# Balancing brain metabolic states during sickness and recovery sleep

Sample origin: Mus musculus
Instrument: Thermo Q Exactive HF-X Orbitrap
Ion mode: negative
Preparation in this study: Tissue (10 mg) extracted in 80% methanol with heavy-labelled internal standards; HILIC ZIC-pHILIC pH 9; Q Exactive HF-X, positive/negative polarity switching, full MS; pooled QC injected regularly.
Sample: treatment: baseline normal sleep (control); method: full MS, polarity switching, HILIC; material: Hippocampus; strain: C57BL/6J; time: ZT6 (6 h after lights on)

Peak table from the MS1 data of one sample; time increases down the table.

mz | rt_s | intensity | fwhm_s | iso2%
350.9042 | 662 | 9.0e5 | 8 | -
190.9286 | 662 | 6.2e5 | 7 | -
96.9599 | 663 | 2.8e6 | 4 | -
88.9880 | 663 | 7.2e5 | 10 | -
165.0192 | 663 | 6.6e5 | 32 | -
88.0403 | 663 | 4.7e5 | 97 | -
94.9828 | 663 | 3.9e5 | 20 | -
121.0294 | 665 | 4.2e6 | 21 | -
138.0195 | 665 | 3.8e6 | 25 | -
138.9705 | 665 | 3.1e6 | 4 | -
234.9357 | 665 | 8.8e5 | 10 | -
173.0093 | 666 | 2.3e6 | 9 | -
129.0192 | 666 | 1.2e6 | 9 | -
879.3153 | 666 | 3.6e5 | 16 | -
96.9773 | 666 | 3.4e5 | 19 | -
342.9389 | 667 | 3.9e5 | 8 | -
93.0345 | 669 | 3.8e6 | 8 | -
174.9395 | 669 | 3.5e6 | 6 | -
403.8319 | 669 | 8.4e5 | 6 | -
122.0328 | 669 | 4.2e5 | 40 | -
76.9797 | 669 | 3.1e5 | 6 | -
98.9558 | 671 | 6.4e5 | 9 | -
68.2319 | 671 | 3.8e5 | 15 | -
157.1232 | 672 | 4.5e6 | 4 | -
448.8881 | 672 | 2.2e6 | 13 | -
254.9135 | 672 | 4.5e5 | 10 | -
196.9246 | 672 | 3.8e5 | 19 | -
194.9273 | 673 | 3.9e6 | 8 | -
93.0345 | 673 | 3.8e6 | 4 | -
138.0195 | 673 | 3.7e6 | 8 | -
93.0012 | 673 | 7.7e5 | 22 | -
86.9813 | 674 | 6.8e5 | 21 | -
84.0090 | 675 | 1.7e6 | 33 | -
89.0243 | 675 | 1.2e6 | 131 | -
156.9510 | 675 | 7.2e5 | 9 | -
174.9991 | 675 | 6.8e5 | 17 | -
275.0173 | 676 | 1.1e6 | 8 | -
174.9429 | 676 | 8.7e5 | 9 | -
272.8875 | 676 | 5.8e5 | 22 | -
450.9812 | 676 | 5.5e5 | 8 | -
73.0294 | 678 | 2.0e6 | 45 | -
216.9252 | 678 | 5.7e5 | 160 | -
171.1028 | 678 | 3.5e5 | 163 | -
156.9618 | 679 | 1.2e6 | 10 | -
442.0169 | 679 | 9.9e5 | 9 | -
91.0400 | 679 | 3.1e5 | 26 | -
157.1233 | 680 | 4.2e6 | 17 | -
174.9393 | 682 | 2.6e6 | 4 | -
87.0087 | 683 | 6.1e5 | 6 | -
234.9358 | 684 | 6.9e5 | 111 | -
95.0062 | 684 | 3.5e5 | 6 | -
96.9695 | 685 | 3.3e6 | 3 | -
366.9836 | 685 | 1.8e6 | 11 | -
147.0298 | 685 | 5.9e5 | 10 | -
173.0091 | 685 | 4.7e5 | 8 | -
352.8997 | 686 | 8.6e5 | 47 | -
174.9716 | 686 | 4.6e5 | 10 | -
85.0295 | 688 | 6.2e5 | 28 | -
174.9381 | 689 | 3.7e6 | 16 | -
103.9988 | 689 | 3.1e5 | 35 | -
121.0294 | 690 | 3.9e6 | 18 | -
219.1753 | 690 | 3.6e6 | 125 | -
129.0920 | 690 | 2.6e6 | 59 | -
86.9812 | 690 | 3.6e5 | 17 | -
156.9424 | 691 | 1.2e6 | 19 | -
168.9908 | 692 | 2.9e6 | 9 | -
305.8753 | 692 | 7.2e5 | 10 | 45
96.9695 | 693 | 3.5e6 | 10 | -
174.9736 | 693 | 1.3e6 | 9 | -
690.9173 | 693 | 4.6e5 | 9 | -
612.7584 | 693 | 4.3e5 | 12 | -
138.0195 | 694 | 3.6e6 | 11 | -
205.0352 | 694 | 2.9e6 | 7 | -
174.9387 | 694 | 2.9e6 | 4 | -
514.9527 | 694 | 1.7e6 | 8 | -
101.0607 | 695 | 4.4e6 | 17 | -
143.1076 | 695 | 3.5e6 | 74 | -
73.0294 | 695 | 1.9e6 | 16 | -
254.9229 | 695 | 4.8e5 | 26 | -
890.7874 | 695 | 3.6e5 | 9 | -
217.8933 | 695 | 3.5e5 | 13 | -
448.8974 | 695 | 3.0e5 | 30 | -
314.8995 | 697 | 3.8e6 | 9 | -
96.9695 | 697 | 3.2e6 | 4 | -
84.0090 | 697 | 1.8e6 | 17 | -
156.9623 | 697 | 9.1e5 | 17 | -
156.9424 | 697 | 8.1e5 | 25 | -
129.0920 | 698 | 2.6e6 | 9 | -
156.9609 | 699 | 4.6e5 | 4 | -
138.0195 | 700 | 3.7e6 | 12 | -
84.0090 | 700 | 2.0e6 | 12 | -
174.9684 | 701 | 6.3e5 | 9 | -
93.0345 | 702 | 4.1e6 | 12 | -
138.0197 | 702 | 3.1e6 | 11 | -
174.9383 | 702 | 2.5e6 | 6 | -
230.5296 | 702 | 2.1e6 | 9 | -
638.0313 | 702 | 4.2e5 | 8 | -
101.0607 | 703 | 4.5e6 | 7 | -
96.9695 | 703 | 3.1e6 | 10 | -
176.9357 | 703 | 2.1e6 | 36 | -
73.0295 | 703 | 1.8e6 | 9 | -
462.0668 | 703 | 1.1e6 | 9 | -
368.9991 | 703 | 4.1e5 | 8 | -
889.8018 | 703 | 3.2e5 | 15 | -
174.9755 | 704 | 2.7e6 | 9 | -
174.9397 | 704 | 1.1e6 | 6 | -
528.8641 | 704 | 4.8e5 | 41 | -
174.9987 | 705 | 4.1e5 | 13 | -
174.9155 | 705 | 3.9e5 | 8 | -
129.0920 | 707 | 2.6e6 | 6 | -
174.9529 | 707 | 2.6e6 | 8 | -
350.9103 | 707 | 5.6e5 | 12 | -
174.9372 | 708 | 2.4e6 | 6 | -
432.8660 | 708 | 1.2e6 | 20 | -
174.9741 | 709 | 1.9e6 | 8 | -
147.9374 | 709 | 4.5e5 | 12 | -
256.9022 | 710 | 4.4e6 | 22 | -
157.1232 | 710 | 4.3e6 | 9 | -
121.0294 | 710 | 4.2e6 | 8 | -
296.8820 | 710 | 7.5e5 | 19 | -
278.8715 | 710 | 5.1e5 | 20 | -
176.9606 | 711 | 4.3e6 | 28 | -
174.9383 | 711 | 2.5e6 | 7 | -
332.9100 | 711 | 1.3e6 | 100 | -
350.9332 | 711 | 6.1e5 | 82 | -
174.9448 | 712 | 6.0e5 | 21 | -
354.8792 | 712 | 5.3e5 | 61 | -
214.9366 | 713 | 2.8e6 | 22 | -
276.8859 | 713 | 3.0e5 | 10 | -
143.1076 | 714 | 3.4e6 | 10 | -
174.9747 | 716 | 2.5e6 | 8 | -
156.9622 | 716 | 7.5e5 | 8 | -
101.0607 | 717 | 4.2e6 | 25 | -
174.9372 | 719 | 2.3e6 | 7 | -
156.9610 | 719 | 5.5e5 | 8 | -
174.9528 | 720 | 2.5e6 | 7 | -
338.9885 | 720 | 2.1e6 | 9 | -
168.9907 | 720 | 1.4e6 | 8 | -
514.9526 | 720 | 8.1e5 | 6 | -
156.9423 | 720 | 6.3e5 | 13 | -
174.9697 | 720 | 6.0e5 | 13 | -
85.0294 | 720 | 4.9e5 | 174 | -
350.8665 | 720 | 3.9e5 | 10 | -
138.0195 | 721 | 3.7e6 | 16 | -
219.1753 | 721 | 3.7e6 | 28 | -
174.9610 | 721 | 2.6e6 | 75 | -
156.9498 | 721 | 7.3e5 | 77 | -
156.9298 | 721 | 6.9e5 | 9 | -
202.9430 | 721 | 3.8e5 | 21 | -
121.0294 | 722 | 4.4e6 | 16 | -
93.0345 | 722 | 3.8e6 | 10 | -
87.0451 | 722 | 3.3e6 | 21 | -
174.9384 | 722 | 2.3e6 | 7 | -
73.0294 | 722 | 2.0e6 | 10 | -
166.9936 | 722 | 1.3e6 | 113 | -
174.9636 | 722 | 7.6e5 | 22 | -
237.0074 | 722 | 3.9e5 | 8 | -
177.9256 | 722 | 3.1e5 | 29 | -
334.8894 | 723 | 4.6e5 | 43 | -
143.1076 | 725 | 3.6e6 | 17 | -
96.9695 | 725 | 2.8e6 | 58 | -
174.9753 | 726 | 2.2e6 | 12 | -
156.9619 | 726 | 6.6e5 | 12 | -
350.9736 | 726 | 3.6e5 | 13 | -
129.0919 | 727 | 2.4e6 | 8 | -
156.9423 | 727 | 7.2e5 | 15 | -
138.0196 | 728 | 3.5e6 | 7 | -
84.0090 | 729 | 1.9e6 | 7 | -
174.9439 | 729 | 5.1e5 | 21 | -
174.9371 | 730 | 1.9e6 | 7 | -
236.9124 | 731 | 1.0e6 | 10 | -
156.9296 | 731 | 6.2e5 | 8 | -
174.9467 | 732 | 3.3e5 | 13 | -
101.0607 | 733 | 4.1e6 | 7 | -
138.0195 | 733 | 3.8e6 | 15 | -
174.9379 | 733 | 2.2e6 | 7 | -
84.0090 | 735 | 2.0e6 | 7 | -
275.8818 | 735 | 1.7e6 | 245 | -
156.9625 | 736 | 5.5e5 | 7 | -
143.1076 | 737 | 3.7e6 | 6 | -
176.9606 | 737 | 3.4e6 | 29 | -
105.0556 | 737 | 4.9e5 | 175 | -
93.0345 | 738 | 4.0e6 | 22 | -
176.9358 | 738 | 1.7e6 | 46 | -
101.0607 | 739 | 4.5e6 | 6 | -
156.9617 | 739 | 6.2e5 | 6 | -
174.9523 | 740 | 2.2e6 | 15 | -
174.9753 | 740 | 2.0e6 | 13 | -
350.9731 | 740 | 3.6e5 | 20 | -
156.9290 | 740 | 3.2e5 | 6 | -
143.1076 | 741 | 3.4e6 | 6 | -
73.0294 | 741 | 2.0e6 | 18 | -
174.9403 | 741 | 5.9e5 | 6 | -
196.8948 | 741 | 5.2e5 | 120 | -
101.0607 | 744 | 4.2e6 | 7 | -
121.0294 | 745 | 3.9e6 | 11 | -
87.0451 | 745 | 3.3e6 | 31 | -
112.0515 | 745 | 1.8e6 | 11 | -
93.0012 | 745 | 8.6e5 | 75 | -
336.8686 | 747 | 2.3e6 | 20 | -
